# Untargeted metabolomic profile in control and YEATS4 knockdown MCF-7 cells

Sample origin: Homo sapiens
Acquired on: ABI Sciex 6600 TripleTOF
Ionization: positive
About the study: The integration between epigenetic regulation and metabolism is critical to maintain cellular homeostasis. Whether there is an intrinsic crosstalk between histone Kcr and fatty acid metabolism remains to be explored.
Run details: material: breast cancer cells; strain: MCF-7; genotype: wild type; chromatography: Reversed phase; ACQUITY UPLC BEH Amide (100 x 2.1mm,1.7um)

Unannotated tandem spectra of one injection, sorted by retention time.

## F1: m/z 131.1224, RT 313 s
peak_mz	rel_int
72.083	100
43.019	24
114.095	9
60.047	8
55.054	8

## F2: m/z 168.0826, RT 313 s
peak_mz	rel_int
95.062	100
68.050	21
107.063	14
97.078	11
109.067	10
124.091	8
83.062	7
72.081	5
82.052	4
42.034	3
56.049	3
80.053	3
41.040	2
150.064	2

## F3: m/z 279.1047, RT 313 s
peak_mz	rel_int
149.028	100
57.071	22
279.105	20
201.052	18
95.066	4

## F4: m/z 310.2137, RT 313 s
peak_mz	rel_int
123.080	100
170.066	90
180.075	90
213.133	90
70.066	72
116.074	72
122.075	72
171.072	72
188.077	72
189.086	54
57.071	36
219.112	36
223.982	36
236.137	36
254.160	36
292.201	36
310.214	36
50.079	18
50.976	18
81.038	18
86.100	18
91.059	18
98.068	18
109.845	18
119.884	18
126.055	18
134.057	18
139.047	18

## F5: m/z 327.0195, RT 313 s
peak_mz	rel_int
98.986	100
310.217	19
41.038	10
64.033	10
70.063	10
71.030	10
97.907	10
104.956	10
115.056	10
137.102	10
149.921	10
156.962	10
170.071	10
171.072	10
175.181	10
180.877	10
185.963	10
188.038	10
206.208	10
210.083	10
223.982	10
233.053	10
234.034	10
237.125	10
246.138	10
247.740	10
247.937	10
273.754	10

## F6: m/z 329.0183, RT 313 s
peak_mz	rel_int
98.986	100
70.067	20
127.089	10
155.088	10
169.136	10
87.046	5
133.069	5
174.972	5
175.128	5
179.052	5
207.880	5
212.870	5
214.856	5
298.840	5
323.924	5
325.670	5
197.837	4
198.052	4
199.023	4
199.892	4
200.101	4
200.867	4
202.138	4
204.004	4
204.987	4
208.868	4
208.990	4
209.129	4

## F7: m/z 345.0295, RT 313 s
peak_mz	rel_int
98.988	100
74.061	50
114.122	50
130.935	50
166.208	50
167.990	50
175.909	50
179.084	50
186.162	50
187.068	50
241.157	50
274.240	50
279.716	50
299.095	50
220.030	43
222.080	43
222.816	43
223.215	43
225.056	43
227.904	43
228.998	43
230.069	43
231.038	43
231.145	43
233.263	43
235.048	43
236.129	43
240.276	43

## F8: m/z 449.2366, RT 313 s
peak_mz	rel_int
449.231	100
259.152	43
175.125	22
431.212	13
116.074	9
146.062	9
158.107	9
216.141	9
242.118	9
48.027	4
60.058	4
70.066	4
74.064	4
104.054	4
113.075	4
117.888	4
129.105	4
157.116	4
174.053	4
176.883	4
217.188	4
222.109	4
227.885	4
241.131	4
246.880	4
275.104	4
276.180	4
301.094	4

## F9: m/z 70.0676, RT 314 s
peak_mz	rel_int
70.068	100
43.056	19
41.042	13
68.051	13
40.584	6
41.364	6
44.053	6
49.217	6
66.646	6
41.915	5
43.923	5
44.912	5
50.971	5
53.041	5
53.987	5
54.151	5
54.735	5
55.082	5
55.243	5
55.352	5
55.615	5
55.941	5
56.055	5
56.266	5
56.427	5
56.765	5
56.938	5
58.732	5

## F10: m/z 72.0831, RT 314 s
peak_mz	rel_int
42.034	100
57.059	50
56.051	30
72.081	18
55.057	14
53.039	9
41.030	5
44.054	5
49.362	5
54.597	5
54.847	5
66.896	5
70.081	5
45.047	4
45.899	4
46.011	4
46.909	4
47.903	4
53.435	4
53.939	4
54.410	4
55.388	4
56.186	4
56.406	4
57.427	4
58.025	4
58.285	4
58.752	4

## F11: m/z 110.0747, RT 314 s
peak_mz	rel_int
66.035	100
44.969	50
52.025	50
55.056	50
56.054	50
67.043	50
72.083	50
83.059	50
92.912	50
93.047	50
94.066	50
40.012	43
40.951	43
45.928	43
47.025	43
49.905	43
53.075	43
55.913	43
57.058	43
61.091	43
63.085	43
65.892	43
68.037	43
70.039	43
72.963	43
79.099	43
80.896	43
81.049	43

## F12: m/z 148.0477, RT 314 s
peak_mz	rel_int
74.008	100
46.996	27
88.025	16
102.002	7
44.977	3
58.067	3
64.927	3
133.026	3
43.019	2
59.075	2
60.082	2
61.012	2
84.048	2
85.082	2
106.967	2
120.018	2

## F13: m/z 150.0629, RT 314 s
peak_mz	rel_int
61.011	100
56.050	46
74.027	11
87.029	4
102.059	4
45.987	3
76.002	3
104.057	3
133.039	3
44.050	2
48.992	2
58.995	2
65.040	2
67.055	2
84.047	2
85.030	2

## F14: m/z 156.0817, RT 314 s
peak_mz	rel_int
110.075	100
83.061	42
93.049	22
82.053	18
56.968	11
81.048	11
41.038	7
56.051	7
61.014	7
66.035	7
68.050	7
77.974	7
85.076	7
95.063	7
42.033	4
45.035	4
46.032	4
54.035	4
66.960	4
72.082	4
74.020	4
87.033	4
96.061	4
96.951	4
98.894	4
120.051	4
138.058	4
153.137	4

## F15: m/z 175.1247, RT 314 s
peak_mz	rel_int
70.068	100
60.056	13
72.080	8
68.052	5
84.083	5
116.074	5
130.102	5
175.121	5
43.028	3
69.034	3
71.054	3
72.875	3
74.014	3
74.901	3
83.061	3
85.011	3
88.029	3
91.920	3
93.043	3
98.068	3
98.962	3
102.012	3
110.079	3
112.077	3
113.855	3
128.040	3
158.058	3
168.176	3

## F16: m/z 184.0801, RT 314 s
peak_mz	rel_int
125.002	100
98.986	92
83.000	81
86.095	76
71.075	32
111.006	30
101.016	20
60.084	15
121.041	15
149.040	15
45.037	10
56.050	10
80.978	10
104.107	10
66.953	5
70.068	5
75.024	5
82.070	5
91.057	5
93.045	5
95.050	5
96.055	5
101.973	5
110.079	5
113.111	5
114.963	5
117.138	5
119.055	5

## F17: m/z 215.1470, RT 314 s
peak_mz	rel_int
72.081	100
70.064	7
98.061	7
58.067	5
60.085	5
83.000	5
84.082	5
86.098	5
98.986	5
111.009	5
63.052	2
72.898	2
91.002	2
101.010	2
112.079	2
118.033	2
125.008	2
128.069	2
132.875	2
144.033	2
145.142	2
147.920	2
154.942	2
156.069	2
157.202	2
161.810	2
174.176	2
192.856	2

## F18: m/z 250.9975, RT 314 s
peak_mz	rel_int
223.982	100
196.974	35
176.881	12
216.125	12
72.085	8
53.970	4
62.075	4
64.071	4
67.088	4
97.013	4
149.014	4
155.971	4
156.823	4
164.823	4
188.131	4
200.801	4
205.068	4
206.188	4
210.018	4
215.142	4
233.143	4
237.236	4
165.085	3
165.797	3
166.203	3
167.085	3
167.874	3
168.067	3

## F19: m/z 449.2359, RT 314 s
peak_mz	rel_int
449.234	100
175.129	12
259.154	12
74.063	8
116.071	8
136.941	8
157.100	8
158.105	8
276.173	8
405.200	8
47.970	4
58.060	4
70.070	4
100.052	4
112.089	4
144.082	4
171.046	4
183.112	4
212.151	4
220.947	4
229.130	4
231.075	4
239.288	4
241.137	4
242.111	4
246.026	4
257.070	4
275.105	4

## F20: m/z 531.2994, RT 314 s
peak_mz	rel_int
398.223	100
203.118	75
329.192	75
380.205	75
449.234	75
116.073	50
228.142	50
303.144	50
360.816	50
363.191	50
416.239	50
513.279	50
86.098	25
128.969	25
146.054	25
154.031	25
156.038	25
161.101	25
171.077	25
174.061	25
176.885	25
184.847	25
189.098	25
197.134	25
200.149	25
256.082	25
259.145	25
262.124	25

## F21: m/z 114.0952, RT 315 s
peak_mz	rel_int
55.057	100
72.085	100
68.055	75
41.039	50
43.021	50
60.044	25
70.028	25
80.041	25
98.066	25
114.095	25
42.036	21
44.013	21
44.961	21
46.931	21
48.943	21
49.069	21
50.056	21
53.039	21
53.968	21
57.000	21
61.057	21
63.938	21
64.930	21
66.033	21
66.881	21
71.102	21
78.011	21
79.898	21

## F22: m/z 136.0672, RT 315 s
peak_mz	rel_int
119.037	100
136.067	46
92.027	34
91.059	12
94.044	8
55.031	5
65.015	5
67.030	5
82.043	5
109.013	5
107.053	3

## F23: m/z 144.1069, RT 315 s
peak_mz	rel_int
85.030	100
58.068	26
60.082	26
57.035	8
59.075	6
41.039	3
42.010	3
102.973	3
119.040	3

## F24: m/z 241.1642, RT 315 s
peak_mz	rel_int
241.161	100
98.978	95
58.066	20
196.103	12
84.082	8
128.112	8
70.062	4
85.030	4
96.998	4
110.075	4
144.104	4
153.075	4
196.970	4
223.990	4
42.028	2
54.994	2
60.084	2
70.980	2
71.952	2
72.086	2
76.977	2
83.050	2
98.096	2
100.116	2
107.990	2
118.868	2
126.095	2
127.907	2

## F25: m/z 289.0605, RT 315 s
peak_mz	rel_int
112.024	100
186.028	86
140.022	52
243.055	52
98.979	31
215.052	31
58.996	21
86.098	21
128.121	21
158.037	21
168.020	21
214.024	21
241.166	21
58.065	10
59.975	10
63.973	10
70.068	10
75.080	10
80.053	10
83.880	10
116.020	10
133.063	10
136.085	10
141.996	10
151.126	10
156.024	10
157.022	10
157.125	10

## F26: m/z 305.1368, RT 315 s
peak_mz	rel_int
150.059	100
270.100	79
112.089	68
110.072	43
214.100	43
226.107	34
244.114	34
83.063	26
124.078	26
199.094	26
232.114	26
242.105	26
243.134	26
305.136	26
95.061	17
122.064	17
159.075	17
162.083	17
200.091	17
204.119	17
241.113	17
252.088	17
261.149	17
123.060	9
125.033	9
128.020	9
136.081	9
149.071	9

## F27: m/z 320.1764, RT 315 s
peak_mz	rel_int
84.082	100
104.052	80
130.092	60
146.066	40
260.119	40
40.962	20
49.991	20
57.985	20
75.042	20
85.104	20
95.956	20
112.013	20
117.049	20
124.149	20
129.097	20
147.121	20
151.035	20
152.069	20
174.061	20
176.883	20
186.101	20
188.160	20
206.228	20
210.093	20
214.197	20
226.105	20
227.080	20
232.129	20

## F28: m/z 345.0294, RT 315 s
peak_mz	rel_int
81.110	100
98.985	100
104.001	100
116.085	100
118.974	100
132.068	100
143.041	100
146.074	100
154.072	100
159.097	100
165.154	100
176.887	100
178.154	100
180.781	100
184.937	100
232.076	100
273.150	100
291.952	100
296.982	100
299.696	100
301.114	100
328.086	100
219.249	86
222.740	86
224.072	86
226.978	86
228.091	86
228.920	86

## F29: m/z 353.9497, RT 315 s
peak_mz	rel_int
285.915	100
340.930	59
341.919	51
313.921	31
62.931	20
312.931	20
44.006	10
58.068	10
89.954	10
125.055	10
135.969	10
159.812	10
170.024	10
187.118	10
190.096	10
199.160	10
199.952	10
226.136	10
227.099	10
245.044	10
275.963	10
294.811	10
312.041	10
330.925	10
332.676	10
337.260	10
345.097	10
346.092	10

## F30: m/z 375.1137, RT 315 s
peak_mz	rel_int
176.887	100
276.828	100
341.929	100
43.010	50
87.101	50
106.855	50
113.859	50
118.957	50
131.961	50
137.974	50
146.074	50
160.910	50
173.894	50
178.887	50
219.141	50
249.217	50
260.944	50
277.237	50
285.879	50
286.954	50
310.341	50
333.672	50
375.114	50
47.998	43
49.063	43
277.996	43
278.096	43
278.751	43

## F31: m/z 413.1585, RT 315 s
peak_mz	rel_int
136.062	100
281.111	52
162.044	51
213.139	42
70.069	22
74.062	14
116.073	14
120.069	14
263.092	14
53.040	7
75.091	7
88.087	7
102.029	7
108.948	7
113.075	7
134.899	7
159.806	7
165.004	7
173.092	7
176.892	7
181.954	7
201.098	7
205.023	7
208.235	7
242.974	7
247.081	7
252.157	7
268.105	7

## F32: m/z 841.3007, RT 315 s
peak_mz	rel_int
841.291	100
281.107	9
65.021	4
91.939	4
133.079	4
136.069	4
161.049	4
162.039	4
169.830	4
213.131	4
235.044	4
238.027	4
250.797	4
251.920	4
252.773	4
269.931	4
287.271	4
294.353	4
319.674	4
324.041	4
435.319	4
443.326	4
483.134	4
486.067	4
492.920	4
520.677	4
531.942	4
532.632	4

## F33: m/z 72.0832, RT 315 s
peak_mz	rel_int
42.035	100
57.061	35
56.050	24
44.052	12
55.056	12
41.042	6
43.031	6
53.167	6
53.572	6
44.938	5
47.937	5
52.006	5
54.213	5
55.483	5
55.747	5
57.578	5
58.661	5
59.035	5
59.196	5
59.711	5
59.962	5
60.354	5
60.671	5
60.843	5
61.051	5
61.535	5
61.789	5
61.944	5

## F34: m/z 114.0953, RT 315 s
peak_mz	rel_int
43.019	100
72.081	34
41.039	32
55.055	30
44.050	24
60.047	18
68.051	18
57.060	12
114.095	12
69.037	6
70.067	6
79.032	6
81.059	6
96.050	6
45.052	5
50.901	5
52.034	5
52.918	5
56.058	5
57.938	5
61.064	5
63.011	5
66.002	5
73.030	5
75.986	5
76.880	5
77.039	5
77.970	5

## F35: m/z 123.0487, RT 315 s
peak_mz	rel_int
42.036	100
80.051	97
78.037	50
55.053	19
41.026	15
53.042	12
72.080	12
58.070	9
51.024	6
79.041	6
82.058	6
40.023	3
43.072	3
49.067	3
52.019	3
57.059	3
70.066	3
77.046	3
94.071	3
95.062	3
96.050	3
106.033	3
107.044	3
41.909	3
44.971	3
48.919	3
59.049	3
59.935	3

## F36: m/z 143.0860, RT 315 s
peak_mz	rel_int
68.049	100
97.076	100
80.050	60
53.041	40
42.039	20
44.049	20
45.034	20
55.055	20
57.034	20
58.981	20
62.983	20
70.067	20
82.999	20
84.891	20
85.043	20
94.880	20
107.018	20
124.094	20
40.047	17
97.903	17
98.932	17
99.062	17
99.931	17
100.863	17
104.851	17
107.860	17
108.117	17
111.007	17

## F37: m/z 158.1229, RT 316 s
peak_mz	rel_int
87.046	100
70.066	80
40.962	40
43.021	40
45.035	40
72.087	40
98.982	40
56.050	20
56.962	20
69.039	20
82.067	20
84.087	20
97.076	20
98.103	20
102.990	20
111.056	20
112.061	20
115.067	20
116.073	20
154.135	20
113.150	17
114.132	17
117.059	17
120.857	17
123.074	17
123.845	17
125.921	17
127.051	17

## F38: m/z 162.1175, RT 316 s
peak_mz	rel_int
84.046	100
60.082	75
56.050	50
124.013	50
43.021	25
45.018	25
46.068	25
57.051	25
58.071	25
59.074	25
70.035	25
71.894	25
78.994	25
81.061	25
85.037	25
87.047	25
90.953	25
98.100	25
99.009	25
103.038	25
113.002	25
116.081	25
139.856	25
145.008	25
150.173	25
113.958	21
117.902	21
119.119	21

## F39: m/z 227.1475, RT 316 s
peak_mz	rel_int
84.082	100
68.053	16
131.876	16
168.149	16
181.076	16
43.020	8
53.961	8
71.983	8
86.059	8
94.049	8
95.073	8
110.075	8
112.054	8
112.999	8
113.933	8
126.068	8
133.099	8
138.093	8
164.081	8
182.083	8
188.864	8
210.138	8
213.051	8
161.972	7
162.107	7
163.971	7
165.145	7
165.926	7

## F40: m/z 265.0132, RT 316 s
peak_mz	rel_int
122.072	100
223.988	87
196.986	33
144.053	25
56.051	8
81.052	8
82.003	8
93.012	8
97.124	8
98.064	8
137.986	8
171.070	8
174.089	8
201.144	8
251.985	8
255.226	8
177.926	7
181.019	7
183.236	7
184.171	7
185.907	7
188.042	7
188.972	7
189.160	7
190.967	7
192.181	7
193.121	7
193.913	7

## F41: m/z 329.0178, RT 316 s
peak_mz	rel_int
98.988	100
70.064	24
133.061	12
169.138	12
40.959	6
79.873	6
80.983	6
127.093	6
132.877	6
155.072	6
157.102	6
160.908	6
184.803	6
192.910	6
197.140	6
239.105	6
246.311	6
288.218	6
303.699	6
311.334	6
51.949	5
52.984	5
209.149	5
209.987	5
210.107	5
210.250	5
211.111	5
211.211	5

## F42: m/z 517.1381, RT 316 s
peak_mz	rel_int
55.020	100
151.057	100
178.875	100
258.060	100
292.867	100
339.069	100
56.036	50
63.070	50
99.058	50
155.032	50
160.896	50
176.889	50
215.871	50
255.981	50
263.922	50
267.335	50
298.828	50
303.073	50
334.160	50
357.059	50
385.799	50
414.103	50
416.822	50
476.402	50
492.671	50
406.834	43
407.251	43
408.738	43

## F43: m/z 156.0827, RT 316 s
peak_mz	rel_int
110.075	100
83.063	65
93.050	21
95.065	17
66.035	12
81.048	12
82.058	12
56.054	8
56.967	8
69.939	8
68.052	4
72.065	4
72.943	4
80.049	4
152.194	4
68.962	4
93.927	4
101.037	4
104.087	4
105.947	4
108.082	4
111.093	4
112.048	4
115.967	4
118.851	4
120.864	4
121.934	4
123.161	4

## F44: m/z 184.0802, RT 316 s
peak_mz	rel_int
98.986	100
125.004	80
86.099	73
149.041	68
121.040	36
82.999	36
71.077	20
45.034	16
93.048	16
60.085	12
101.010	12
104.108	12
56.050	8
91.053	8
111.013	8
124.020	8
136.081	8
139.062	8
166.074	8
48.908	4
54.047	4
80.978	4
94.935	4
95.054	4
101.976	4
107.029	4
109.957	4
110.075	4

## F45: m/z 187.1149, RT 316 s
peak_mz	rel_int
70.068	100

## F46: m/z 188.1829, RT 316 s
peak_mz	rel_int
70.066	100
72.082	46
71.072	31
170.072	16
100.083	12
58.071	8
84.081	8
107.076	8
112.118	8
114.095	8
139.044	8
143.083	8
152.061	8
44.048	4
68.053	4
83.086	4
99.028	4
116.073	4
125.038	4
142.048	4
146.059	4
146.916	4
171.155	4
180.875	4
49.012	3
49.912	3
52.958	3
144.050	3

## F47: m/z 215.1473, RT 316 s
peak_mz	rel_int
72.083	100
70.068	6
215.148	6
58.067	4
71.051	4
98.064	4
128.082	4
156.071	4
40.962	2
44.056	2
60.082	2
71.881	2
73.979	2
78.083	2
85.085	2
98.986	2
100.084	2
109.051	2
112.051	2
125.037	2
146.865	2
149.192	2
154.935	2
169.147	2
171.123	2
187.959	2
207.174	2

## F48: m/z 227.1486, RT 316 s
peak_mz	rel_int
84.081	100
72.083	34
210.136	22
57.070	11
70.067	11
98.066	11
103.010	11
107.042	11
108.047	11
110.100	11
112.039	11
140.060	11
151.056	11
163.126	11
181.057	11
206.089	11
144.031	10
147.812	10
149.064	10
150.043	10
150.162	10
153.125	10
154.831	10
155.196	10
155.941	10
156.111	10
156.869	10
157.068	10

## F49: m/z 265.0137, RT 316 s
peak_mz	rel_int
223.986	100
122.075	84
196.980	28
81.048	21
144.052	21
84.081	14
58.017	7
58.920	7
70.067	7
86.102	7
98.066	7
113.916	7
124.930	7
137.981	7
158.058	7
162.098	7
163.863	7
182.070	7
192.086	7
230.076	7
238.003	7
251.980	7
176.013	6
178.044	6
179.043	6
180.075	6
181.888	6
184.065	6

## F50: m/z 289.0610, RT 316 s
peak_mz	rel_int
186.026	100
140.019	74
243.055	63
86.100	33
116.020	33
128.112	33
158.035	33
67.989	22
112.028	22
169.047	22
197.039	22
214.026	22
215.070	22
72.046	11
82.045	11
84.048	11
87.101	11
88.021	11
114.096	11
122.076	11
134.062	11
136.079	11
157.107	11
168.021	11
170.000	11
176.134	11
223.978	11
235.009	11

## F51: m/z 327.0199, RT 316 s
peak_mz	rel_int
98.983	100
112.025	23
156.971	23
60.036	11
77.023	11
77.910	11
100.042	11
132.023	11
138.060	11
153.076	11
153.917	11
175.000	11
179.056	11
201.024	11
228.098	11
233.031	11
235.005	11
242.996	11
251.236	11
258.718	11
264.187	11
266.926	11
290.767	11
307.379	11
317.119	11
213.846	10
215.072	10
235.255	10
